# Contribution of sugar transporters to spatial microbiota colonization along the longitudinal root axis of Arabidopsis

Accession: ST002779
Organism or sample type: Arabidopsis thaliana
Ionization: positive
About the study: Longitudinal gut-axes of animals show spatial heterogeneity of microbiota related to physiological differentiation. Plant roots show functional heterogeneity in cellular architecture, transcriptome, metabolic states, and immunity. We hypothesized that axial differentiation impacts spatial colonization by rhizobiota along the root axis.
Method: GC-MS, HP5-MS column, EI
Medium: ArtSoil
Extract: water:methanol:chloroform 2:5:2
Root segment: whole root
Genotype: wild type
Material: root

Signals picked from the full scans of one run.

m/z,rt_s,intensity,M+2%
73.048,849,6.3e5,-
173.065,849,3.7e5,5
147.067,849,2.4e5,-
316.106,849,2.3e5,10
157.034,849,2.3e5,-
157.065,849,1.8e5,-
129.040,849,1.1e5,-
89.042,849,4.1e4,8
290.126,850,7.1e4,12
217.106,854,4.9e4,-
245.105,854,2.8e5,9
221.086,856,6.3e4,13
228.109,858,1.3e5,5
129.058,858,8.2e4,-
213.086,858,6.1e4,5
173.064,862,4.6e4,7
217.109,864,1.7e5,8
307.159,864,6.9e4,14
103.057,864,4.8e4,5
275.115,868,6.0e4,-
205.109,868,5.7e4,9
292.136,868,5.0e4,14
247.118,868,4.2e4,10
157.067,868,4.3e4,-
217.109,868,1.3e5,20
73.048,868,1.0e6,-
331.160,868,9.1e5,15
147.067,868,4.4e5,-
431.182,868,3.3e5,21
446.206,868,3.0e5,20
187.110,868,1.8e5,-
188.097,868,1.6e5,-
243.099,868,1.5e5,45
189.094,868,1.3e5,-
316.135,868,1.2e5,16
74.048,868,1.0e5,-
201.090,868,1.0e5,-
261.129,868,1.0e5,13
357.142,868,9.4e4,36
259.118,868,9.3e4,-
